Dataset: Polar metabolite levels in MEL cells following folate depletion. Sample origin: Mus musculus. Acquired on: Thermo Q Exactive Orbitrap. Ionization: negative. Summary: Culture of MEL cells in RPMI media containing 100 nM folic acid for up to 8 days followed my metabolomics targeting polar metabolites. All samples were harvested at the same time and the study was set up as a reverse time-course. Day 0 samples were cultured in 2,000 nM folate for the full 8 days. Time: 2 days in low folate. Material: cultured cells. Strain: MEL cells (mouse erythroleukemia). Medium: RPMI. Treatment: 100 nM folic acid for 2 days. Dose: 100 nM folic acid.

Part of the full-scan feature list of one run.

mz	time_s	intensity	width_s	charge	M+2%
172.958	339	1.5e6	6	-	-
90.028	349	2.7e6	13	-	-
172.958	349	9.1e5	11	-	-
221.013	354	1.0e6	6	-	-
131.091	356	2.3e6	19	-	-
111.009	357	1.7e6	13	-	-
128.036	359	4.2e6	19	1	-
160.062	359	1.6e6	36	1	-
137.105	362	5.2e6	21	-	-
131.091	363	2.0e6	16	-	-
142.999	363	9.3e5	9	-	-
111.009	364	2.4e6	7	-	-
85.030	372	1.6e6	17	-	-
145.015	372	1.3e6	13	-	-
85.030	377	2.1e6	6	1	-
148.044	377	1.5e6	9	-	-
234.034	377	8.9e5	74	1	-
135.030	377	7.0e5	17	-	-
129.020	380	2.8e7	47	1	1
112.988	380	3.1e6	34	1	-
177.041	380	8.9e5	88	1	-
364.054	380	8.3e5	32	-	-
87.009	380	7.3e5	49	-	-
173.010	382	9.7e6	48	1	2
190.036	382	5.7e6	39	-	-
226.997	382	5.6e6	65	-	-
111.009	382	4.8e6	36	-	-
347.027	382	4.7e6	36	1	4
383.048	382	3.5e6	36	1	4
99.009	382	3.1e6	42	1	-
90.028	382	2.5e6	29	-	-
85.030	382	2.0e6	13	1	-
228.994	382	2.0e6	63	-	-
203.083	382	1.4e6	22	1	-
102.020	382	1.4e6	17	-	-
83.014	382	6.6e5	24	-	-
142.999	383	3.1e6	43	1	-
365.038	383	1.4e6	37	-	-
263.041	383	8.2e5	30	-	-
391.034	384	2.0e6	24	-	-
381.033	384	9.5e5	32	-	-
94.981	386	2.2e6	19	-	-
163.025	386	8.1e5	49	-	-
187.042	387	4.1e7	43	1	1
289.038	387	1.7e7	14	1	2
186.046	387	1.0e7	42	1	26
233.031	387	1.0e7	72	-	-
221.013	387	5.1e6	6	-	-
288.042	387	4.0e6	16	-	-
148.044	387	2.1e6	17	-	-
307.049	387	1.8e6	6	1	-
154.058	387	1.7e6	23	-	-
172.958	387	7.2e5	6	-	-
115.021	387	7.1e5	44	-	-
89.025	393	6.3e7	19	1	-
85.030	394	1.4e6	13	-	-
94.981	402	1.7e6	25	-	-
141.017	405	9.6e5	30	-	-
119.035	405	7.2e5	35	-	-
85.030	407	9.8e5	15	-	-
111.009	412	2.0e6	15	-	-
119.035	416	7.7e5	9	-	-
142.999	425	1.8e6	9	-	-
141.017	425	1.7e6	26	-	-
155.002	425	1.4e6	83	-	-
85.030	425	7.1e5	18	-	-
119.035	428	1.1e6	13	1	-
217.004	428	9.6e5	21	1	-
174.993	428	7.1e5	29	1	-
128.036	432	4.0e7	9	1	1
320.063	432	4.0e6	12	1	-
302.053	432	2.3e6	12	1	-
338.074	432	7.6e5	9	1	-
146.046	434	4.5e6	9	1	-
350.111	434	3.1e6	9	1	-
155.010	434	1.7e6	9	-	-
203.068	434	1.2e6	9	-	-
203.020	434	9.1e5	9	-	-
309.074	434	9.0e5	9	1	-
111.020	434	7.5e5	9	-	-
253.032	434	6.7e5	39	1	-
254.016	437	1.7e7	48	1	2
236.005	437	4.0e6	40	1	-
116.072	437	3.4e6	14	1	-
122.086	437	2.9e6	14	-	-
157.026	437	1.8e6	11	-	-
349.054	439	9.8e5	11	1	-
87.009	439	7.1e5	11	-	-
123.902	441	6.6e5	47	-	-
173.057	441	6.6e5	11	-	-
94.981	444	5.8e6	11	-	-
111.009	444	2.2e6	34	-	-
391.034	444	1.3e6	27	1	-
85.030	444	1.1e6	23	1	-
120.070	446	1.5e6	16	-	-
114.056	448	3.2e7	16	1	-
191.020	450	2.4e7	71	1	1
383.048	450	3.4e6	80	-	-
130.023	450	1.1e6	123	1	-
87.009	455	8.6e5	16	-	-
166.055	457	7.5e5	34	-	-
180.067	460	1.1e7	16	1	1
347.027	460	1.0e6	62	-	-
159.030	460	7.2e5	14	-	-
94.981	462	7.5e6	11	-	-
190.094	462	4.3e6	14	-	-
105.020	466	1.5e6	11	1	-
94.981	471	7.7e6	9	-	-
89.025	471	2.3e6	9	-	-
100.986	471	1.4e6	30	-	-
99.009	471	1.1e6	11	-	-
166.055	471	7.4e5	44	-	-
403.557	478	3.5e6	16	2	-
254.698	478	2.2e6	14	3	-
808.125	478	1.4e6	14	1	10
94.981	485	7.3e6	9	-	-
87.009	485	8.4e5	14	-	-
111.009	487	2.1e6	23	-	-
117.020	490	8.7e5	21	-	-
111.020	492	7.9e5	9	-	-
287.053	496	5.0e6	16	1	2
129.020	499	1.4e7	32	-	-
111.020	499	8.0e5	9	-	-
94.981	501	8.0e6	9	-	-
381.033	501	8.4e5	58	1	-
305.046	501	7.0e5	21	-	-
211.002	503	2.0e7	11	1	1
403.030	503	2.9e6	14	1	4
401.014	503	1.1e6	11	-	-
437.072	503	6.5e5	11	-	-
245.044	506	2.3e7	14	1	2
165.041	506	1.1e7	11	1	1
163.025	506	2.7e6	18	1	-
365.055	506	9.5e5	9	-	-
135.030	508	3.0e7	14	1	1
279.054	508	5.0e6	9	1	-
335.044	508	2.7e6	14	1	-
309.064	508	1.9e6	9	-	-
278.057	508	1.3e6	11	-	-
353.054	508	7.9e5	11	1	-
307.049	508	7.5e5	11	-	-
334.047	508	7.3e5	14	-	-
252.055	510	4.8e6	18	1	5
327.058	510	2.6e6	14	-	-
199.002	513	1.7e6	14	-	-
270.946	513	1.1e6	11	1	100
89.025	515	2.7e6	16	-	-
134.865	515	9.0e5	41	-	-
96.970	517	2.2e7	11	-	-
111.009	517	5.0e6	27	-	-
175.025	519	2.8e6	23	1	-
128.036	519	2.3e6	9	-	-
92.928	519	2.1e6	9	-	-
294.994	519	7.0e5	11	-	-
144.870	522	7.0e5	14	-	-
145.015	524	6.1e7	16	1	1
96.970	524	2.8e7	11	-	-
98.967	524	1.0e7	16	1	-
214.997	524	1.7e6	18	-	-
94.925	524	1.5e6	18	-	-
115.004	524	1.5e6	16	-	-
326.066	524	1.3e6	14	1	32
180.991	524	1.2e6	18	-	-
208.935	524	1.2e6	14	-	-
144.007	524	9.9e5	16	-	-
290.089	524	9.2e5	11	1	-
319.008	524	7.0e5	14	-	-
146.867	524	6.9e5	16	-	-
128.036	526	4.8e6	16	1	-
244.023	526	3.1e6	18	1	36
87.009	526	2.2e6	29	-	-
105.020	526	1.8e6	18	-	-
85.030	526	1.6e6	62	-	-
130.015	526	1.1e6	98	-	-
88.004	526	7.0e5	20	-	-
226.997	528	1.9e8	23	1	34
215.033	528	8.9e7	14	1	34
208.986	528	2.0e7	27	1	35
173.010	528	1.7e7	27	1	-
142.999	528	1.6e7	23	1	1
226.013	528	8.5e6	25	1	35
118.051	528	6.3e6	11	1	-
89.025	528	4.8e6	14	-	-
308.100	528	3.0e6	11	1	-
112.988	528	2.9e6	14	1	-
206.031	528	2.2e6	36	-	-
117.020	528	1.9e6	30	-	-
245.008	528	1.6e6	23	-	-
161.010	528	1.4e6	25	-	-
174.041	528	1.3e6	14	-	-
112.986	528	1.2e6	20	1	-
99.009	531	7.4e6	25	1	-
154.063	531	5.8e6	18	1	-
367.107	531	1.9e6	23	1	-
378.099	531	1.4e6	14	-	-
123.062	531	1.3e6	14	-	-
227.007	531	1.1e6	25	-	-
166.028	531	6.8e5	11	-	-
96.970	533	2.6e7	14	1	-
292.073	533	2.2e7	14	1	32
